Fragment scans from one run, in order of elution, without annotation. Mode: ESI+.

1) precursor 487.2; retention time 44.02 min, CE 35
355.2:100 335.1:96 451.2:11 356.2:7 336.2:5 317.1:4 275.2:4 203.1:3 397.2:1 265.3:1

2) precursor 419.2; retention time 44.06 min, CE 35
287.2:100 275.1:13 355.2:7 317.2:3 245.1:3 337.2:3 401.1:2 256.3:2 373.2:1 335.2:1 371.3:1 288.3:1 228.9:1 353.0:1

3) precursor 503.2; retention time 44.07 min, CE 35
370.9:100 209.1:41 191.0:31 177.0:7 485.3:6 309.5:6 261.6:6 291.2:6 330.8:6 356.2:5 163.1:5 437.9:5 306.3:4 327.4:4

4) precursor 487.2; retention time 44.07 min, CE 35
335.1:100 355.2:100 451.2:9 275.1:7 356.3:6 336.2:5 317.1:5 203.0:5

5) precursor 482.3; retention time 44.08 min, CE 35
153.1:100 464.7:95 436.2:39 170.6:27 302.9:21 351.2:18 332.8:15 295.1:13 465.5:10 435.0:5 223.2:5 305.2:4 441.9:4 419.1:4

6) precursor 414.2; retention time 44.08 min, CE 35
265.8:100 264.7:84 296.0:75 294.9:75 397.4:65 253.2:42 162.9:36 325.1:19 145.0:18 396.6:16 406.2:16 260.0:15 203.1:14 132.9:14

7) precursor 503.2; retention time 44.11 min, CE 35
370.9:100 209.2:70 191.1:18 309.4:15 306.3:11 307.4:5 323.1:4 456.1:4 415.4:4 475.3:3 485.4:3 421.2:3 471.3:3 305.2:3

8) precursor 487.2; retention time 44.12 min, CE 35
355.2:100 335.1:94 275.2:9 451.1:8 356.3:7 336.2:4 317.2:4 203.0:3 325.3:1 469.4:1

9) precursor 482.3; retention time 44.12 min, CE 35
464.7:100 153.0:76 295.1:31 170.7:24 351.2:22 436.0:21 302.9:16 332.6:15 259.2:8 256.9:5 401.3:5 297.4:5 453.1:4 339.4:4

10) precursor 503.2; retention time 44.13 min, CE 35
371.9:100 209.1:52 210.0:44 309.4:39 308.3:34 370.8:33 486.4:30 459.3:22 487.2:20 192.1:19 423.1:17 415.3:16 324.2:16 387.3:15

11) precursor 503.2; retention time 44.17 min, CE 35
370.9:100 209.1:54 191.0:18 309.4:11 485.5:10 341.4:6 503.4:4 459.3:4 302.2:4 177.1:4 305.8:4 455.4:4 293.2:4 239.2:3

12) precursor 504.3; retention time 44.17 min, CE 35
209.9:100 372.1:97 371.0:70 487.3:67 308.3:34 309.3:30 454.9:25 485.8:25 328.2:23 468.1:23 179.2:21 191.1:21 197.0:21 342.3:20

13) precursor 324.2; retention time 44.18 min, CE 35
268.2:100 212.0:4 306.1:2

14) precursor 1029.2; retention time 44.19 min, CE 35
909.0:100 739.3:72 582.5:67 619.3:55 1010.0:52 877.2:47 449.2:45 599.0:43 494.3:42 559.1:41 656.5:38 526.4:31 569.3:28 587.3:18

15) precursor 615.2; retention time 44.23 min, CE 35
453.2:100 303.2:10 301.1:7 463.1:4 597.2:2 465.2:1

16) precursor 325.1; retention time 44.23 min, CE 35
268.2:100 269.2:20 288.8:11 271.0:4 307.1:4 212.1:3 258.8:1 162.9:1 145.0:1

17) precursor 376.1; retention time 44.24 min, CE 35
224.1:100 212.0:13 254.1:11 358.1:4 213.1:1

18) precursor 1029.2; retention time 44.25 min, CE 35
698.1:100 741.1:75 861.4:66 864.0:60 859.5:59 1021.1:56 659.6:48 941.2:41 982.8:36 931.4:27 738.9:26 710.0:26 825.6:24 775.0:21

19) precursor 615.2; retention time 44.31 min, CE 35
453.1:100 303.1:9 301.1:9 463.1:5

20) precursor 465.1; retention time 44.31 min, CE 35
303.0:100 447.0:4 369.2:2 317.2:1 135.2:1

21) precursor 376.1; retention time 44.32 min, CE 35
224.0:100 212.0:15 254.1:11 358.3:5

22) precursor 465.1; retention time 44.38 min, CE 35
303.1:100 447.1:2 369.1:1 345.2:1 317.1:1

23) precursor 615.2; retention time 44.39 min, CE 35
453.1:100 303.2:12 463.1:9 301.0:5 445.4:4 561.5:2 424.6:1 453.7:1 597.3:1 465.0:1

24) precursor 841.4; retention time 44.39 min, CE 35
809.3:100 647.3:36 652.1:32 684.4:29 679.3:25 626.4:17 522.2:7 791.4:7 629.2:6 823.5:5 670.4:4 603.2:4 669.7:4 464.1:4

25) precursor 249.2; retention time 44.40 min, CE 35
172.9:100 114.9:31 231.0:24 116.9:13 174.9:12 203.1:6 100.9:5 193.1:4 189.0:3 133.0:3 135.1:2 191.1:2 185.1:2 152.8:2

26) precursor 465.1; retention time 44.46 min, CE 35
303.0:100 447.2:2

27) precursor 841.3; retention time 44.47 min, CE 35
809.3:100 647.3:35 684.4:26 679.3:26 652.4:23 626.4:13 791.2:6 522.3:5 629.3:5 670.2:5 643.2:4 603.2:4 765.4:4 464.3:3

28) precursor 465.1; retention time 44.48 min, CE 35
304.2:100 303.1:29 448.3:2 447.3:1

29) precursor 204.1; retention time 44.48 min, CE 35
168.0:100 113.9:69 125.9:51 143.9:51 186.0:44 138.0:30 156.0:25 95.9:19 150.0:8 144.9:6 96.9:5 83.8:4 126.9:4 161.9:3

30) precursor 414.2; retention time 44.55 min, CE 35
294.9:100 264.8:57 396.8:40 163.0:18 258.9:12 240.5:7 144.9:7 395.5:6 234.8:4 301.0:4 127.0:3 241.2:3 282.1:2 324.1:2

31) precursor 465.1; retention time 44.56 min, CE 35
304.1:100 303.1:39 447.4:3 385.0:3 317.2:1 407.4:1 448.2:1 379.3:1

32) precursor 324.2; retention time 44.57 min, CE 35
268.1:100 212.1:3

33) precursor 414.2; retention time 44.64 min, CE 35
294.9:100 264.9:51 396.7:36 258.9:20 162.9:17 144.9:7 264.2:5 301.2:4 395.4:4 282.0:4 240.5:3 241.2:3 126.9:2 234.4:1

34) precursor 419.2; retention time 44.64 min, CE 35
287.1:100 401.2:25 275.2:17 355.2:16 337.0:12 196.1:11 374.3:9 317.2:9 400.4:9 278.0:8 402.3:7 389.5:6 277.2:6 260.3:5

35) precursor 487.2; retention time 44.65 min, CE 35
355.2:100 335.1:84 325.2:7 356.3:6 275.1:4 336.2:4 451.2:4 317.2:3 203.0:2 324.3:1 469.3:1 184.8:1

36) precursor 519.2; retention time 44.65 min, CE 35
501.1:100 487.3:56 417.2:53 387.3:40 457.4:39 282.8:39 502.0:36 225.1:33 357.4:33 269.6:33 408.3:31 473.3:29 195.3:27 338.3:25

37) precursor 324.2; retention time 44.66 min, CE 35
268.1:100 212.1:3 306.1:1

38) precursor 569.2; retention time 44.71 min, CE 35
437.1:100 419.1:24 275.1:16 533.1:11 551.1:11 317.1:7 401.1:3 407.0:3 383.2:3 485.3:3 341.2:3 431.2:3 515.1:2 371.2:1

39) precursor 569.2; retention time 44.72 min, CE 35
437.0:100 438.1:43 419.1:23 533.2:23 551.1:17 420.1:11 552.1:10 534.1:10 275.1:9 485.3:9 317.1:6 401.6:4 407.1:3 341.1:3

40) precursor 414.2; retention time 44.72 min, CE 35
295.0:100 264.9:54 396.6:34 259.0:15 324.1:15 301.2:15 162.9:13 145.0:8 240.6:7 395.3:5 258.3:5 281.9:3 302.3:3 127.0:3

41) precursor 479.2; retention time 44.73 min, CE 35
273.0:100 309.1:99 281.3:96 255.1:56 460.7:46 263.1:35 461.4:29 404.2:29 167.1:27 254.2:23 147.0:18 297.1:17 431.3:17 308.5:16

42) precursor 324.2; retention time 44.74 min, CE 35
268.1:100 212.1:3

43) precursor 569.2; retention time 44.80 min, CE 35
437.1:100 419.1:23 275.0:16 533.2:11 551.0:9 317.1:5 407.2:3 341.2:3 401.1:3 383.2:3 431.2:2 515.2:2 461.1:1 485.2:1

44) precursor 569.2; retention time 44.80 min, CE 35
437.1:100 419.1:26 533.2:20 551.0:17 275.1:6 438.0:5 317.1:5 515.2:4 341.1:3 407.1:3 461.1:3 485.2:3 431.1:3 401.2:3

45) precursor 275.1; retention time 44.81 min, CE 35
106.9:100 148.8:36 169.0:34 126.9:20 257.2:3

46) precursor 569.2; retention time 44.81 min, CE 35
439.1:100 553.3:26 437.2:24 421.1:21 438.2:20 471.3:14 535.2:13 420.2:12 333.2:11 541.4:10 319.1:8 433.3:7 511.0:7 391.2:5

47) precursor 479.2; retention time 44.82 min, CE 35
309.0:100 272.9:68 281.0:41 255.0:29 461.2:25 316.7:22 146.6:21 315.2:18 375.1:17 443.3:14 377.2:13 412.4:12 263.1:11 242.9:11

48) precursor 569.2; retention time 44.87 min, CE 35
437.0:100 419.1:24 275.1:17 533.1:13 551.1:9 317.2:7 515.2:3 407.1:3 431.0:3 341.1:3 383.1:2 401.1:2 461.1:2 371.0:2

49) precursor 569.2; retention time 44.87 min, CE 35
437.0:100 533.1:26 551.1:23 419.2:19 438.1:10 317.2:6 515.2:5 431.1:4 407.0:3 275.1:3 401.2:2 341.1:2 383.2:2 534.2:2

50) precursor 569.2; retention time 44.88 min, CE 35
439.2:100 553.1:35 421.1:28 438.1:27 437.2:22 535.1:19 409.2:13 419.2:11 317.1:8 463.0:8 383.1:6 499.2:6 289.3:6 420.1:5

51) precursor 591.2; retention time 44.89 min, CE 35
317.1:100 459.2:34 443.2:25 573.3:14 297.1:5 275.0:5 245.0:4 425.2:4 439.2:4 441.1:4 555.3:3 229.1:3 318.3:3 369.2:2

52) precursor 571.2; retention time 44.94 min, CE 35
439.2:100 438.1:56 535.1:35 419.2:21 421.2:20 553.0:19 409.0:14 437.2:12 433.2:11 420.3:9 383.2:7 343.4:7 403.3:7 333.2:6

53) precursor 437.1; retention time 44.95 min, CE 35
419.2:100 317.2:83 383.2:29 341.2:29 275.1:16 299.1:12 401.1:12 391.1:9 371.1:8 418.6:6 353.3:4 365.0:2 151.1:1 239.0:1

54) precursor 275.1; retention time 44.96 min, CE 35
106.9:100 108.0:59 149.9:35 170.0:32 169.0:30 148.8:22 126.9:15 128.0:12 258.0:3 122.1:1

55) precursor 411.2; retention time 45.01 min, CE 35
308.9:100 393.3:17 164.9:15 272.8:14 128.8:11 146.9:10 264.9:8 254.7:8 163.0:4 349.1:3 259.0:3 224.8:2 248.7:2 243.0:2

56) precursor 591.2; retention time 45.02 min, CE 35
317.2:100 459.3:36 443.1:20 573.3:15 425.2:7 275.1:6 297.0:5 460.4:4 369.3:4 335.2:3 318.1:3 245.2:3 555.2:3 572.6:2

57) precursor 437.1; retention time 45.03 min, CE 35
419.1:100 317.2:71 383.2:28 341.1:24 275.1:15 401.1:11 299.2:8 391.0:8 353.2:6 371.0:5 365.2:3 172.9:3 215.0:2 239.0:2

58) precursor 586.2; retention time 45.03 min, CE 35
335.3:100 569.3:40 459.3:36 455.2:30 453.3:23 434.0:19 567.5:19 568.3:18 275.1:18 293.2:13 439.3:13 542.3:13 333.0:13 576.8:12

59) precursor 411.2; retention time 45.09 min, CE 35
308.9:100 393.3:29 272.9:17 128.9:13 164.8:11 147.0:8 254.3:8 264.9:6 162.9:6 255.0:4 248.9:4 394.5:3 353.3:3 392.3:3

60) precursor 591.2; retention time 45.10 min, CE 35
317.1:100 459.2:33 443.2:27 573.2:14 297.1:7 275.0:7 245.1:6 425.3:5 439.3:4 229.1:4 369.2:4 318.2:3 335.1:2 440.9:2

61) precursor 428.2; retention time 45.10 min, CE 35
410.9:100 309.0:94 272.8:32 410.1:22 163.9:14 128.9:13 146.9:10 254.4:9 164.8:8 409.5:7 392.6:6 265.0:5 248.5:4 290.9:4

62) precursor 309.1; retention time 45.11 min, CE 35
128.9:100 146.8:80 291.1:80 273.0:73 255.0:58 164.8:50 254.1:21 127.0:17 242.8:17 144.9:14 251.2:13 249.0:11 236.5:10 279.1:9

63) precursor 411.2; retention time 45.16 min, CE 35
309.0:100 393.2:60 164.8:20 272.7:17 128.9:15 146.9:11 273.3:8 248.9:8 230.9:8 126.9:7 237.0:6 352.8:6 335.2:6 295.1:5

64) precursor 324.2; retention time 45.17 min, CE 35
268.2:100 212.0:4

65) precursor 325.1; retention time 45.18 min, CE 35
268.1:100 269.3:21 288.8:10 212.1:4 307.2:3 270.9:2 253.1:2 162.9:1 258.6:1 306.4:1

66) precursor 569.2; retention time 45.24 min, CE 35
437.0:100 419.2:26 533.2:23 551.3:21 275.2:16 407.1:11 515.2:8 431.1:8 317.1:6 333.1:3 341.2:3 461.2:3 497.1:3 485.1:3

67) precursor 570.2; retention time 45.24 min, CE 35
438.1:100 437.0:60 552.1:30 534.3:25 551.1:22 420.1:22 275.2:19 533.3:13 408.2:13 318.2:12 419.3:11 462.2:11 516.1:9 407.0:9

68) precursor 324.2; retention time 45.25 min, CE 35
268.2:100 212.1:3 306.1:1

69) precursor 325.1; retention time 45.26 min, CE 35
268.2:100 269.1:20 289.0:7 212.1:3 271.0:3 307.2:2 288.4:2 258.8:1 306.4:1

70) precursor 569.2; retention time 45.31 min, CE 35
437.0:100 551.1:62 407.1:43 275.1:33 533.1:29 419.2:19 317.1:16 371.1:14 515.2:14 431.1:10 461.1:8 449.2:8 479.1:6 341.2:6

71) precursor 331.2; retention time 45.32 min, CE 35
313.1:100 252.9:34 185.0:30 285.1:27 203.1:18 194.1:16 255.2:14 169.1:13 271.2:12 243.0:10 217.1:8 254.1:8 137.0:8 187.0:7

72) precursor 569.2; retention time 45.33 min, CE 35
438.1:100 407.0:85 437.1:79 552.1:76 551.2:71 408.0:49 275.1:34 534.2:32 461.0:28 533.2:23 420.1:23 485.3:21 462.2:18 342.2:17

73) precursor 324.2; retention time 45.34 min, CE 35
268.1:100 212.0:3

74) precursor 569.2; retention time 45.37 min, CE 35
551.1:100 407.2:84 437.1:76 533.1:40 275.1:26 317.2:23 419.2:23 461.1:22 515.2:21 371.2:13 449.2:12 431.2:9 443.1:8 479.1:8

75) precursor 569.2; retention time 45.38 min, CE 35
552.2:100 551.2:95 407.1:85 437.0:61 533.1:47 408.2:47 438.1:43 534.2:36 460.9:22 485.2:20 275.2:18 515.2:17 419.2:16 443.3:14

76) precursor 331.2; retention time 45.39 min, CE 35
313.1:100 252.9:67 255.0:46 194.0:28 185.1:27 214.8:21 203.2:21 303.4:18 295.2:15 307.5:13 282.9:12 284.8:12 269.3:12 314.8:10

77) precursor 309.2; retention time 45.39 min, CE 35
291.1:100 146.9:33 279.2:19 129.1:17 111.0:12 247.2:10 125.0:10 219.1:7 251.0:7 292.3:6 235.1:6 183.1:5 189.1:5 263.3:5

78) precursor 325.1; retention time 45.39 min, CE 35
268.1:100 269.1:24 289.0:6 307.0:4 212.1:3 271.0:2 288.3:2

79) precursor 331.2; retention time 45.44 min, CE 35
313.2:100 252.9:35 255.0:35 185.0:32 193.9:28 285.2:20 203.1:18 295.2:16 303.0:15 270.8:13 241.1:13 176.9:11 312.4:10 249.2:9

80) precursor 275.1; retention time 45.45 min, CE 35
106.9:100 169.0:36 148.8:33 127.0:21 257.0:6 234.0:2

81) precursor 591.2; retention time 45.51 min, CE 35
317.1:100 459.2:44 573.2:28 443.2:27 275.1:9 439.2:7 318.3:7 297.2:6 369.3:6 555.1:5 574.3:5 245.1:5 425.3:4 500.7:4

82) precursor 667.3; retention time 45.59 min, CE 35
635.3:100 510.1:61 478.2:16 452.3:14 631.2:8 649.3:7 496.1:7 617.4:6 607.3:5 599.1:4 575.3:4 591.3:3 337.1:3 599.7:2

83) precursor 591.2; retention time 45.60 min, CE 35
317.2:100 459.2:41 443.3:25 573.3:21 439.1:12 572.6:10 407.4:9 423.2:6 297.0:5 489.1:5 309.5:5 410.5:5 513.4:5 334.9:4

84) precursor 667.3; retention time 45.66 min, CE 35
635.4:100 510.2:67 452.3:14 478.1:12 631.3:7 617.3:7 496.0:7 649.3:6 599.3:5 607.2:4 575.4:4 337.2:3 401.4:2 591.3:2

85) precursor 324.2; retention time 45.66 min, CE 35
268.1:100 212.1:4 306.2:1

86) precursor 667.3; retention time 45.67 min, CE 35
636.2:100 511.2:65 635.3:60 510.2:48 453.3:14 452.2:9 618.3:9 632.3:8 478.2:7 650.3:7 479.3:7 617.3:5 600.4:5 631.2:5

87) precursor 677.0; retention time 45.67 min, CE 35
631.0:100 586.8:90 645.1:58 658.0:56 612.1:47 417.2:41 649.6:41 640.4:40 511.4:38 493.1:36 622.5:31 495.3:30 265.2:29 550.3:27

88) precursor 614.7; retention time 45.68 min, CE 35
453.3:100 541.3:63 471.9:48 481.3:37 281.4:30 597.7:28 578.2:27 585.6:27 470.3:26 452.7:26 379.0:23 436.9:21 477.6:21 420.6:20

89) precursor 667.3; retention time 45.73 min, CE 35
635.3:100 510.2:60 478.1:12 452.3:11 496.1:7 631.3:6 617.2:6 649.2:4 337.1:4 599.3:3 607.4:3 575.2:3 591.3:2 401.2:2

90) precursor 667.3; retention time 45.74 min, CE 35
636.4:100 635.3:76 510.2:64 511.2:51 453.2:15 452.3:12 479.3:11 618.3:9 478.1:9 632.3:8 650.3:8 497.0:7 496.1:6 631.3:6

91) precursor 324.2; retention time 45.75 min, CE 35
268.2:100 212.0:3

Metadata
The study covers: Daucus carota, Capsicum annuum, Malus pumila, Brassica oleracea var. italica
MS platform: LTQ-FT (Thermo Fisher Scientific)
Run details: tissue: fruit; isolate: KDRI2022_SE62_KP001; organism: Malus pumila
Study: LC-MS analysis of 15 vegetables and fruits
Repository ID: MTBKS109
